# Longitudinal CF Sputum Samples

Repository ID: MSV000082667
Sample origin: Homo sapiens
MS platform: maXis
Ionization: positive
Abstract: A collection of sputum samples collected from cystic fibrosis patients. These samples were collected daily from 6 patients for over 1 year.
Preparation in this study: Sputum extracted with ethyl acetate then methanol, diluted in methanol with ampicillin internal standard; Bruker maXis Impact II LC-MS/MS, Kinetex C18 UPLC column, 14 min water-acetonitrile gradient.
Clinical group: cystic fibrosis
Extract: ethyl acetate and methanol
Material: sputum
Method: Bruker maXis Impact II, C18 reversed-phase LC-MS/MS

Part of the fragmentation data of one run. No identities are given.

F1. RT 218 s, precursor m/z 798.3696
# m/z (Th)	abundance
325.189	0.11
346.142	0.17
387.189	0.13
417.173	0.10
419.158	0.53
420.156	0.16
471.257	0.15
480.284	0.10
490.237	0.12
500.221	0.17
501.216	0.18
518.227	1.00
519.233	0.19
589.305	0.10
599.285	0.11
617.293	0.38
618.302	0.10
798.372	0.26

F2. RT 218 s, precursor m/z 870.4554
# m/z (Th)	abundance
340.182	0.07
398.165	0.35
399.168	0.10
416.258	0.07
497.233	0.12
512.234	0.08
555.348	0.07
622.282	0.10
628.329	0.95
629.336	0.26
630.338	0.13
640.294	0.22
721.353	0.10
739.356	0.48
740.369	0.11
852.430	0.08
853.420	0.07
870.460	1.00

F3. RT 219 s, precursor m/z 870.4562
# m/z (Th)	abundance
380.157	0.08
398.165	0.47
399.163	0.07
497.232	0.26
511.253	0.09
611.308	0.08
612.303	0.07
622.285	0.10
628.330	1.00
629.333	0.41
630.334	0.11
640.293	0.28
641.295	0.07
721.351	0.17
739.364	0.38
740.366	0.11
852.457	0.10
870.457	0.92

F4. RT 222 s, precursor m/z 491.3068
# m/z (Th)	abundance
120.078	0.35
129.101	0.47
132.099	0.20
173.129	0.19
197.129	0.24
201.123	0.84
203.137	0.26
215.139	0.23
229.116	0.32
235.114	0.24
243.135	0.63
256.128	0.29
263.140	1.00
284.126	0.39
326.167	0.20
383.279	0.22
390.247	0.23
468.361	0.37

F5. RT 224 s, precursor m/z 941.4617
# m/z (Th)	abundance
211.144	0.05
229.151	0.04
298.179	0.04
374.206	0.14
411.266	0.06
503.252	0.17
504.249	0.05
531.207	0.15
556.313	0.05
560.274	0.04
574.320	0.08
703.365	0.18
704.368	0.06
741.343	1.00
742.351	0.37
743.352	0.13
760.394	0.07
941.462	0.57

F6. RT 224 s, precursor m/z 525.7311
# m/z (Th)	abundance
129.101	0.33
130.063	0.45
159.089	0.34
187.106	0.21
199.086	0.20
201.122	0.16
229.116	0.17
240.135	0.37
245.074	0.16
256.107	0.19
260.196	0.34
261.088	0.13
273.134	1.00
274.137	0.21
301.130	0.20
491.138	0.16
517.219	0.16
525.728	0.16

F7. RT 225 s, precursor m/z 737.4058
# m/z (Th)	abundance
136.074	0.34
185.167	0.40
213.159	0.63
226.111	0.25
229.153	0.40
249.156	0.37
265.121	0.31
293.110	0.22
342.198	1.00
343.207	0.29
406.197	0.37
505.269	0.50
506.259	0.23
550.330	0.23
618.346	0.51
734.404	0.35
735.402	0.25
737.405	0.41

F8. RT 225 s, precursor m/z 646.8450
# m/z (Th)	abundance
120.079	0.31
136.077	0.34
182.080	0.47
215.138	0.37
229.155	0.44
243.134	0.28
276.135	0.30
283.128	1.00
284.135	0.23
300.148	0.24
456.263	0.28
456.740	0.18
457.255	0.20
519.297	0.21
556.311	0.22
556.803	0.29
644.354	0.18
646.841	0.62

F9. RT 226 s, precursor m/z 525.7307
# m/z (Th)	abundance
120.079	0.17
129.102	0.70
130.065	0.35
159.090	0.56
169.074	0.19
199.086	0.23
215.138	0.23
240.133	0.43
243.166	0.16
256.106	0.29
260.194	0.47
273.134	1.00
274.135	0.18
301.130	0.29
389.239	0.19
508.707	0.20
517.217	0.17
525.732	0.32

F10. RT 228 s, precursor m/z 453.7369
# m/z (Th)	abundance
86.096	0.18
120.079	0.46
143.045	0.17
173.127	0.44
184.071	0.34
185.055	0.31
201.123	0.24
202.081	0.44
229.153	0.15
230.077	1.00
271.176	0.20
281.115	0.26
288.200	0.24
304.161	0.26
343.161	0.14
417.244	0.64
451.229	0.68
452.231	0.19

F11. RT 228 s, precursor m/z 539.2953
# m/z (Th)	abundance
86.094	0.43
110.071	0.48
120.079	1.00
129.099	0.25
136.076	0.28
187.105	0.37
201.121	0.25
229.153	0.27
233.163	0.79
245.184	0.38
261.159	0.41
263.135	0.27
265.118	0.39
293.113	0.42
295.162	0.27
361.182	0.39
474.268	0.49
539.290	0.24

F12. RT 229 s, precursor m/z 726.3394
# m/z (Th)	abundance
129.102	0.12
226.119	0.02
229.151	0.04
230.155	0.02
240.135	0.02
244.129	0.05
294.179	0.04
295.178	0.02
355.171	0.03
423.224	0.05
604.302	0.02
627.302	0.03
662.316	0.03
717.821	0.03
723.376	0.03
723.654	0.02
724.372	0.07
726.336	1.00

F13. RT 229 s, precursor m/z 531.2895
# m/z (Th)	abundance
120.080	0.22
143.117	0.05
187.146	0.14
201.125	0.05
215.139	1.00
216.143	0.09
217.143	0.04
263.141	0.05
318.176	0.06
350.691	0.06
362.203	0.10
399.216	0.04
401.716	0.06
410.230	0.04
413.140	0.04
424.220	0.06
472.756	0.05
531.284	0.12

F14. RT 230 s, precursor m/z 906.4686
# m/z (Th)	abundance
129.100	0.01
229.156	0.01
246.182	0.01
277.111	0.01
288.203	0.03
343.156	0.01
471.248	0.01
627.267	0.01
677.397	0.02
678.408	0.01
726.326	0.01
793.386	0.02
794.370	0.01
890.450	0.01
902.522	0.02
903.511	0.02
904.413	0.01
906.465	1.00

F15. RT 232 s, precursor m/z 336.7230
# m/z (Th)	abundance
86.097	0.10
110.070	0.09
115.085	0.08
120.079	0.11
132.102	0.09
169.111	0.08
186.134	0.12
188.069	0.07
197.104	0.19
214.131	0.15
231.164	0.11
282.190	0.10
299.219	1.00
300.220	0.17
310.190	0.10
326.229	0.10
327.213	0.51
328.213	0.09

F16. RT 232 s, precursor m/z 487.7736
# m/z (Th)	abundance
86.094	0.36
120.079	0.33
129.100	0.21
136.074	0.31
197.130	0.17
199.177	0.21
203.133	0.09
215.138	0.91
216.138	0.18
227.112	0.10
227.174	0.21
229.117	0.09
229.155	0.10
243.133	1.00
245.130	0.13
245.181	0.23
263.141	0.10
356.214	0.17

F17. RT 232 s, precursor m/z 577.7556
# m/z (Th)	abundance
104.051	0.61
132.099	0.17
159.092	0.35
185.127	0.15
188.072	0.57
205.097	0.98
231.169	0.15
240.097	0.97
255.142	0.16
263.141	0.22
295.141	0.23
301.156	0.13
336.137	1.00
343.143	0.24
371.137	0.42
372.137	0.20
485.299	0.21
557.214	0.13

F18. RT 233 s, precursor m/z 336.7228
# m/z (Th)	abundance
112.088	0.14
132.099	0.14
152.111	0.14
157.111	0.12
169.106	0.29
186.130	0.16
197.102	0.39
214.130	0.63
215.134	0.16
231.154	0.15
249.110	0.11
265.164	0.12
266.189	0.13
282.189	0.13
299.217	1.00
300.224	0.19
326.235	0.10
327.218	0.44

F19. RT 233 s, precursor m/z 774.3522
# m/z (Th)	abundance
158.044	0.10
203.064	0.07
231.059	0.27
273.070	0.20
326.172	0.14
360.100	0.09
370.088	0.09
388.097	0.93
389.098	0.17
473.186	0.45
474.188	0.12
501.182	1.00
502.187	0.21
542.314	0.07
572.218	0.64
573.225	0.18
643.258	0.21
644.266	0.08

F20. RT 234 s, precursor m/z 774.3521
# m/z (Th)	abundance
203.064	0.14
227.100	0.10
229.123	0.11
231.061	0.17
273.071	0.17
326.170	0.13
342.095	0.12
360.098	0.10
388.097	1.00
389.099	0.17
473.183	0.38
474.190	0.14
501.183	0.97
502.183	0.20
542.317	0.14
572.218	0.82
573.223	0.18
643.259	0.15

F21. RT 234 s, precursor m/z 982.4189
# m/z (Th)	abundance
389.148	0.17
407.167	0.22
447.221	0.10
542.288	0.16
576.263	0.22
591.240	0.23
704.316	0.19
705.329	0.16
720.275	0.10
833.362	0.40
834.352	0.14
860.874	0.16
861.133	0.09
861.384	0.16
861.622	0.15
861.877	0.09
979.572	0.09
982.412	1.00

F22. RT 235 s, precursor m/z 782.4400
# m/z (Th)	abundance
159.090	0.04
201.124	0.04
215.136	0.06
243.131	0.03
246.183	0.04
274.093	0.04
469.195	0.05
486.257	0.05
600.252	0.04
636.358	0.04
643.250	0.04
689.396	0.04
778.445	0.03
779.381	0.04
779.429	0.04
780.420	0.11
780.927	0.08
782.441	1.00

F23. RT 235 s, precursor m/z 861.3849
# m/z (Th)	abundance
187.108	0.01
263.139	0.01
605.302	0.01
609.340	0.01
663.321	0.01
675.324	0.01
729.345	0.01
808.803	0.01
843.352	0.01
843.627	0.01
844.108	0.01
853.119	0.01
857.301	0.01
858.355	0.01
858.775	0.01
859.391	0.01
859.431	0.02
861.385	1.00

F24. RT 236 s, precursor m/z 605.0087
# m/z (Th)	abundance
129.104	0.10
132.101	0.19
187.106	0.12
187.145	0.11
215.138	0.16
226.116	0.12
229.121	0.09
229.154	0.14
243.132	0.11
263.135	0.10
329.145	0.12
556.789	0.18
575.322	0.14
588.372	0.12
602.357	0.09
602.805	0.18
603.305	0.35
605.007	1.00

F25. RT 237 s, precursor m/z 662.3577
# m/z (Th)	abundance
104.052	0.08
145.097	0.26
171.111	0.04
173.090	0.18
174.092	0.04
215.138	0.10
299.171	0.11
300.160	0.04
304.131	0.06
415.255	0.05
419.157	0.10
446.237	0.10
529.275	0.05
603.360	0.07
604.996	0.07
659.353	0.05
660.370	0.22
662.357	1.00

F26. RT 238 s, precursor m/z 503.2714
# m/z (Th)	abundance
86.095	0.17
120.080	0.25
129.101	0.17
169.095	0.22
197.094	0.33
201.125	0.50
214.116	0.54
230.076	0.39
271.175	0.24
288.203	0.30
312.120	0.19
329.144	1.00
343.159	0.19
379.199	0.18
397.208	0.59
417.244	0.42
451.234	0.24
503.268	0.32

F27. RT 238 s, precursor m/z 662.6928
# m/z (Th)	abundance
104.052	0.08
145.096	0.40
146.101	0.07
173.092	0.33
215.138	0.14
247.073	0.11
299.170	0.17
300.175	0.08
362.209	0.06
415.254	0.10
419.157	0.11
446.238	0.12
458.237	0.06
603.361	0.06
605.334	0.10
606.008	0.07
660.371	0.27
662.691	1.00

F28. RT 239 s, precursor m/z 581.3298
# m/z (Th)	abundance
86.095	0.12
129.102	0.24
132.100	0.08
186.122	0.15
203.142	0.12
215.141	0.10
226.117	0.08
233.147	0.20
284.123	0.09
446.781	0.08
486.250	0.11
496.357	0.12
497.359	0.09
517.330	0.12
556.790	0.08
557.282	0.07
575.656	0.08
581.330	1.00

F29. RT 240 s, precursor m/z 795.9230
# m/z (Th)	abundance
212.134	0.09
215.138	0.11
229.153	1.00
230.154	0.10
263.140	0.66
264.143	0.09
323.165	0.15
455.174	0.07
474.246	0.15
559.225	0.08
585.303	0.49
586.307	0.24
664.848	0.09
665.356	0.08
699.238	0.09
793.429	0.09
794.389	0.09
795.919	0.82

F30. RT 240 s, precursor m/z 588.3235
# m/z (Th)	abundance
120.079	0.53
129.100	0.18
199.180	0.45
215.135	0.18
227.175	0.19
231.094	0.37
233.164	1.00
234.166	0.17
261.158	0.43
344.184	0.44
458.252	0.16
460.254	0.16
494.259	0.18
529.790	0.23
545.336	0.25
573.330	0.45
574.346	0.19
588.323	0.48

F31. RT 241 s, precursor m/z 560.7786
# m/z (Th)	abundance
120.078	0.25
129.102	0.23
132.103	0.52
166.084	0.38
173.125	0.31
201.124	0.28
223.107	0.98
231.173	0.28
242.149	0.23
251.102	0.71
277.153	0.27
287.133	0.34
299.169	0.24
380.144	1.00
381.146	0.26
398.163	0.74
493.227	0.33
497.237	0.31

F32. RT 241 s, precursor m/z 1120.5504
# m/z (Th)	abundance
205.093	0.04
215.140	0.04
326.146	0.04
380.150	0.04
497.231	0.09
628.329	0.30
628.455	0.03
629.329	0.17
630.345	0.03
705.312	0.04
741.405	0.07
885.969	0.03
890.395	0.06
891.384	0.04
989.472	0.08
990.452	0.06
1102.526	0.03
1120.549	1.00

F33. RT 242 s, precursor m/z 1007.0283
# m/z (Th)	abundance
169.130	0.05
244.133	0.06
398.268	0.06
487.317	0.07
488.332	0.07
494.316	0.05
585.299	0.06
675.387	0.08
697.370	0.07
851.854	0.05
876.444	0.07
1003.556	0.06
1004.529	0.67
1004.928	0.05
1005.189	0.06
1005.442	0.06
1005.525	0.33
1007.028	1.00

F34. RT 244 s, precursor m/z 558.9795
# m/z (Th)	abundance
132.101	0.20
166.085	0.12
201.121	0.17
213.084	0.13
215.137	0.18
223.107	0.73
224.110	0.16
231.170	0.23
251.103	0.69
287.134	0.33
316.153	0.27
370.170	0.13
380.145	1.00
398.169	0.66
399.168	0.18
469.242	0.19
493.226	0.30
497.230	0.27

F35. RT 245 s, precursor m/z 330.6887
# m/z (Th)	abundance
84.041	0.17
101.069	0.39
120.079	0.43
121.084	0.13
129.065	0.17
143.116	1.00
155.081	0.36
171.110	0.51
186.086	0.16
187.094	0.14
215.136	0.61
216.140	0.18
217.134	0.17
230.127	0.22
231.114	0.21
242.148	0.36
276.136	0.12
299.167	0.25

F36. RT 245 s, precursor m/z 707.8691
# m/z (Th)	abundance
171.113	0.22
231.170	0.21
243.133	0.23
284.194	0.53
295.164	0.28
406.195	0.34
413.238	1.00
414.240	0.26
415.254	0.24
424.210	0.29
537.293	0.32
548.305	0.29
558.286	0.18
576.298	0.78
577.306	0.28
640.320	0.27
640.824	0.17
707.872	0.24

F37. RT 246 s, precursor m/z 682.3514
# m/z (Th)	abundance
120.078	0.12
130.065	0.08
159.090	0.14
197.126	0.09
199.178	0.06
201.083	0.11
215.138	0.07
228.134	0.11
229.155	0.15
277.115	0.12
314.165	0.11
457.261	0.07
524.233	0.06
560.271	0.07
583.281	0.16
584.292	0.06
584.326	0.07
682.356	1.00

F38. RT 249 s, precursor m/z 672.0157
# m/z (Th)	abundance
86.098	0.12
212.135	0.12
229.156	0.17
252.132	0.09
263.138	1.00
264.143	0.11
295.182	0.08
301.155	0.08
323.169	0.46
324.173	0.08
431.205	0.08
535.304	0.11
652.489	0.12
669.365	0.12
669.510	0.07
669.598	0.09
669.879	0.21
670.369	0.11

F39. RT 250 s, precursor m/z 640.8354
# m/z (Th)	abundance
159.093	0.10
215.133	0.13
229.117	0.10
229.152	0.32
230.158	0.14
247.146	0.16
260.200	0.09
263.137	1.00
264.141	0.10
300.155	0.14
304.165	0.14
323.175	0.13
399.216	0.11
573.326	0.10
575.274	0.09
585.300	0.30
586.305	0.15
637.857	0.10

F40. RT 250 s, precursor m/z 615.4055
# m/z (Th)	abundance
86.095	0.43
120.082	0.13
129.101	0.77
147.115	0.14
173.127	0.12
187.140	0.19
197.121	0.13
215.136	0.17
225.121	1.00
226.124	0.18
229.154	0.15
242.185	0.54
243.134	0.77
243.174	0.19
260.195	0.68
261.200	0.27
356.213	0.14
615.412	0.82

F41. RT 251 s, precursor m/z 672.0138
# m/z (Th)	abundance
215.138	0.14
229.152	0.18
263.138	1.00
264.140	0.30
273.154	0.18
301.155	0.14
323.169	0.26
430.260	0.11
462.260	0.13
533.321	0.13
542.283	0.11
585.302	0.16
586.298	0.21
661.369	0.13
669.110	0.13
669.329	0.12
669.362	0.12
669.622	0.20

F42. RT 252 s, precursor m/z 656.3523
# m/z (Th)	abundance
86.094	0.36
120.079	0.57
132.099	0.28
171.112	0.32
201.123	0.19
230.079	0.53
233.163	0.23
344.145	0.20
349.151	1.00
377.144	0.84
378.149	0.21
427.255	0.20
427.291	0.20
462.237	0.26
485.793	0.21
491.234	0.21
592.859	0.34
654.302	0.20

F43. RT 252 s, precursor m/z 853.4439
# m/z (Th)	abundance
86.101	0.09
147.110	0.09
216.097	0.30
229.156	0.15
263.138	0.08
315.164	0.20
465.309	0.11
563.210	0.09
616.263	0.13
770.583	0.08
781.409	0.13
834.855	0.09
841.762	0.12
843.356	0.11
850.420	0.13
851.432	0.12
851.498	0.13
853.444	1.00

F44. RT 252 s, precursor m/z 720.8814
# m/z (Th)	abundance
120.083	0.06
136.073	0.07
182.082	0.12
228.137	0.07
233.163	0.08
263.139	1.00
264.144	0.15
265.120	0.07
283.130	0.50
284.132	0.06
323.169	0.07
529.782	0.11
565.320	0.07
585.304	0.14
621.323	0.06
629.847	0.10
717.879	0.06
720.886	0.20

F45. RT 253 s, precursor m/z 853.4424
# m/z (Th)	abundance
216.097	0.49
283.185	0.11
315.169	0.19
439.287	0.09
506.233	0.09
601.226	0.11
616.242	0.10
781.748	0.13
802.357	0.10
805.453	0.14
841.983	0.11
849.396	0.10
850.398	0.21
850.728	0.12
850.793	0.12
851.005	0.13
851.401	0.14
853.435	1.00

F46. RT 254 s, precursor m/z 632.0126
# m/z (Th)	abundance
136.074	0.16
147.112	0.06
173.123	0.06
201.127	0.10
229.153	0.12
230.158	0.06
243.130	0.06
278.152	0.15
280.158	0.06
399.225	0.08
498.295	0.08
505.799	0.10
511.233	0.06
564.827	0.06
596.993	0.07
601.596	0.06
630.490	0.07
632.012	1.00

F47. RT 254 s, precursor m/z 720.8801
# m/z (Th)	abundance
159.086	0.14
182.080	0.16
217.135	0.11
229.118	0.10
229.153	0.24
251.109	0.16
263.140	1.00
264.141	0.30
283.128	0.36
382.199	0.12
529.791	0.11
541.767	0.14
585.302	0.18
663.822	0.15
714.355	0.10
718.365	0.12
719.354	0.16
720.870	0.21

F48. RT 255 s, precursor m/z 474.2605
# m/z (Th)	abundance
86.097	0.15
129.099	0.24
136.074	0.68
137.079	0.13
147.112	0.41
159.088	0.18
201.124	0.15
213.085	0.12
251.101	0.39
252.105	0.14
253.167	1.00
270.190	0.34
278.148	0.52
279.094	0.14
314.236	0.13
376.174	0.12
385.212	0.26
391.240	0.28

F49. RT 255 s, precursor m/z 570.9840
# m/z (Th)	abundance
86.097	0.18
120.084	0.17
129.102	0.59
136.073	0.26
145.060	0.22
199.176	0.27
229.154	0.31
230.142	0.15
242.184	0.13
245.126	0.22
249.159	0.13
258.143	1.00
259.151	0.16
265.154	0.18
273.133	0.21
362.198	0.17
393.245	0.19
570.986	0.21

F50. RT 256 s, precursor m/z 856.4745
# m/z (Th)	abundance
229.156	0.05
264.145	0.09
428.176	0.08
541.263	0.10
543.308	0.05
612.299	0.12
691.369	0.07
725.364	0.05
725.393	0.06
725.822	0.05
726.370	0.07
773.442	0.07
852.900	0.07
853.153	0.05
853.436	0.07
854.358	0.08
854.428	0.11
856.476	1.00

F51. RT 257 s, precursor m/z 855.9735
# m/z (Th)	abundance
72.082	0.08
215.140	0.09
322.150	0.06
404.701	0.06
428.158	0.07
528.286	0.06
655.306	0.07
723.903	0.07
786.579	0.07
803.293	0.05
812.100	0.06
852.711	0.06
852.876	0.10
853.416	0.08
853.934	0.08
854.190	0.10
854.400	0.05
855.974	1.00

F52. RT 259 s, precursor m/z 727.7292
# m/z (Th)	abundance
120.079	0.05
187.143	1.00
188.145	0.15
215.138	0.51
216.143	0.05
229.121	0.04
330.165	0.16
377.145	0.06
387.183	0.04
426.194	0.05
436.769	0.06
444.206	0.05
490.229	0.04
573.260	0.06
694.376	0.06
721.738	0.07
727.727	0.41

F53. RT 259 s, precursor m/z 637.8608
# m/z (Th)	abundance
110.072	0.16
118.088	0.14
120.079	0.13
215.141	0.13
219.147	0.83
229.155	0.20
247.143	0.69
295.184	0.17
315.209	0.15
360.224	0.23
460.245	0.29
543.800	0.35
544.300	0.18
565.327	0.12
573.334	0.42
579.317	0.23
579.807	0.13
637.853	1.00

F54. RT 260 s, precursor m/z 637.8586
# m/z (Th)	abundance
120.078	0.22
219.148	0.73
220.147	0.09
233.167	0.16
247.143	1.00
248.144	0.11
360.228	0.18
460.249	0.41
489.269	0.10
514.786	0.15
543.800	0.35
544.297	0.21
573.336	0.41
574.340	0.12
579.318	0.20
579.820	0.15
580.319	0.10
637.858	0.54

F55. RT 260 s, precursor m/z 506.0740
# m/z (Th)	abundance
86.099	0.16
129.101	0.49
171.112	0.27
173.093	0.13
185.096	0.24
187.145	1.00
199.176	0.15
213.162	0.15
215.139	0.36
240.134	0.33
250.115	0.22
260.196	0.25
272.168	0.16
357.178	0.20
382.242	0.16
386.237	0.17
482.274	0.20
497.831	0.14

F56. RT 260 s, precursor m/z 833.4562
# m/z (Th)	abundance
215.138	0.82
229.154	0.28
486.251	0.22
584.822	0.72
585.314	0.48
585.815	0.36
614.351	0.27
614.844	0.27
615.339	0.33
615.844	0.20
665.362	1.00
665.861	0.65
749.918	0.22
800.424	0.35
831.426	0.25
831.473	0.36
831.946	0.32
833.459	0.58

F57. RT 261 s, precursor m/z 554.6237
# m/z (Th)	abundance
120.080	0.35
165.101	0.30
166.085	0.13
184.070	0.10
185.059	0.07
202.081	0.15
229.152	0.14
230.076	0.43
248.137	0.07
259.107	0.09
276.134	1.00
277.139	0.11
279.170	0.19
343.164	0.14
389.219	0.27
446.274	0.08
517.307	0.11
522.294	0.07

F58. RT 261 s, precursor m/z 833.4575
# m/z (Th)	abundance
215.138	0.43
229.152	0.15
558.302	0.13
558.806	0.14
584.823	0.24
585.318	0.17
614.350	0.38
614.844	0.23
615.342	0.22
665.366	0.45
665.862	0.26
666.368	0.14
800.435	0.23
830.745	0.15
831.134	0.14
831.429	1.00
831.935	0.80
833.446	0.28

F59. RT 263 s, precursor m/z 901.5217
# m/z (Th)	abundance
159.087	0.11
197.127	0.16
302.144	0.11
397.213	0.11
415.218	0.68
416.218	0.24
500.312	0.12
510.292	0.30
528.298	0.94
529.308	0.23
623.384	0.11
641.386	0.35
642.394	0.17
657.352	0.27
770.425	0.41
772.436	0.12
884.506	0.14
901.521	1.00

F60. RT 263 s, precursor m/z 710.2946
# m/z (Th)	abundance
84.079	0.08
136.080	0.10
186.123	0.07
201.122	0.09
229.115	0.08
229.159	0.09
271.182	0.08
288.135	0.10
301.152	0.08
316.129	0.09
376.188	0.08
411.128	0.07
412.168	0.08
530.231	0.07
597.208	0.30
598.220	0.15
703.444	0.07
710.294	1.00

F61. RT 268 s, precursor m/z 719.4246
# m/z (Th)	abundance
245.128	0.24
246.089	0.58
247.133	0.16
358.214	0.32
359.175	0.52
360.177	0.24
440.285	0.26
455.229	0.24
458.248	0.29
471.252	0.20
471.301	0.30
472.257	0.58
473.257	0.22
571.328	0.74
716.380	0.19
716.424	0.18
717.413	1.00
719.426	0.34

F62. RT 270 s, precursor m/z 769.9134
# m/z (Th)	abundance
120.079	0.17
216.095	0.13
219.144	0.14
247.140	0.23
283.128	1.00
284.130	0.21
413.234	0.14
543.296	0.12
579.316	0.23
579.817	0.12
629.353	0.25
629.852	0.14
654.379	0.12
679.366	0.26
679.873	0.13
699.307	0.12
702.376	0.12
765.894	0.15

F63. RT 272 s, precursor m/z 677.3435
# m/z (Th)	abundance
120.080	0.40
174.086	0.20
202.081	0.24
219.147	0.12
235.106	0.13
321.154	0.17
331.142	0.34
332.130	0.12
349.151	1.00
350.157	0.19
417.248	0.24
448.221	0.18
564.311	0.32
565.307	0.12
576.812	0.12
577.300	0.14
668.334	0.21
677.341	0.83

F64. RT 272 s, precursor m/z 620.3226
# m/z (Th)	abundance
197.092	0.13
207.112	0.72
214.114	0.18
215.133	0.19
235.107	1.00
236.116	0.25
302.157	0.15
329.153	0.12
334.172	0.18
417.251	0.18
471.277	0.14
494.265	0.14
503.270	0.33
503.773	0.13
564.312	0.64
611.313	0.16
611.807	0.14
620.322	0.62

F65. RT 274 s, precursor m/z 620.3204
# m/z (Th)	abundance
129.105	0.14
166.084	0.12
207.112	0.69
207.161	0.11
217.122	0.10
235.106	1.00
288.208	0.16
291.170	0.11
315.162	0.10
329.146	0.13
334.172	0.30
359.132	0.10
417.250	0.13
448.215	0.24
512.599	0.11
564.318	0.56
584.604	0.11
620.317	0.30

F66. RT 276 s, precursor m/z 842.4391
# m/z (Th)	abundance
166.082	0.08
229.151	0.08
276.133	0.40
279.172	0.06
364.153	0.07
389.221	0.13
536.277	0.06
694.859	0.07
703.349	0.08
703.861	0.10
704.871	0.09
705.380	0.06
746.404	0.07
746.908	0.06
751.400	0.06
759.898	0.12
760.388	0.12
842.442	1.00

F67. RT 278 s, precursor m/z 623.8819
# m/z (Th)	abundance
101.071	0.15
120.076	0.12
132.105	0.11
159.092	0.13
171.107	0.11
187.143	0.81
199.183	0.13
215.139	0.49
328.193	0.09
342.200	0.12
353.862	0.09
369.212	0.10
566.115	0.10
566.334	0.09
614.315	0.10
619.049	0.09
621.963	0.11
622.022	1.00

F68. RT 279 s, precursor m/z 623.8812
# m/z (Th)	abundance
185.164	0.25
186.165	0.08
187.149	0.18
215.136	0.12
216.099	0.08
247.111	1.00
248.115	0.10
249.107	0.17
272.158	0.08
286.146	0.10
339.175	0.08
398.223	0.08
549.709	0.10
553.306	0.08
561.836	0.09
616.878	0.07
620.708	0.09
622.028	0.73

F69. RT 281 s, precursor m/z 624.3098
# m/z (Th)	abundance
86.097	0.10
147.115	0.14
185.163	0.12
214.158	0.11
243.133	0.14
247.110	1.00
263.167	0.10
270.143	0.09
414.179	0.12
494.246	0.10
518.729	0.12
529.210	0.14
565.594	0.12
588.567	0.10
615.330	0.10
616.805	0.12
622.031	0.64
624.303	0.16

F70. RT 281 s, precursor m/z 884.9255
# m/z (Th)	abundance
177.083	0.10
306.126	0.09
349.151	0.11
363.149	0.10
435.188	0.08
449.213	0.09
677.292	0.11
732.377	0.11
742.547	0.11
794.228	0.08
796.879	0.13
797.385	0.12
823.078	0.09
832.416	0.14
860.240	0.11
864.044	0.08
881.111	0.08
884.929	1.00

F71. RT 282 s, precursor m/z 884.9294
# m/z (Th)	abundance
187.081	0.15
258.113	0.26
270.112	0.14
289.117	0.14
356.229	0.14
363.158	0.15
364.151	0.19
485.278	0.14
705.102	0.18
796.888	0.20
797.398	0.17
832.410	0.21
832.936	0.24
833.407	0.17
876.925	0.14
881.307	0.14
882.518	0.28
884.931	1.00

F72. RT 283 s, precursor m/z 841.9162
# m/z (Th)	abundance
229.154	0.10
276.121	0.15
331.145	0.13
347.153	0.09
348.184	0.09
349.152	0.13
381.170	0.10
443.208	0.09
448.224	0.15
452.168	0.09
528.220	0.09
696.328	0.10
703.853	0.12
786.212	0.09
796.891	0.11
832.896	0.12
839.464	0.17
841.913	1.00

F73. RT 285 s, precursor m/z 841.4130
# m/z (Th)	abundance
120.079	0.22
147.075	0.13
276.118	0.24
321.148	0.21
347.158	0.30
349.152	0.16
399.227	0.11
448.219	0.24
484.236	0.12
487.256	0.11
677.288	0.18
706.817	0.13
741.868	0.11
796.889	0.24
797.375	0.13
832.404	0.13
832.443	0.14
841.418	1.00

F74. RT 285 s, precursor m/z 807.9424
# m/z (Th)	abundance
129.105	0.15
215.140	0.14
229.154	1.00
230.158	0.25
348.710	0.08
391.174	0.08
545.251	0.09
595.308	0.15
599.307	0.09
630.341	0.08
693.859	0.08
694.361	0.20
694.867	0.12
695.589	0.08
712.394	0.09
735.041	0.08
805.109	0.09
805.436	0.10
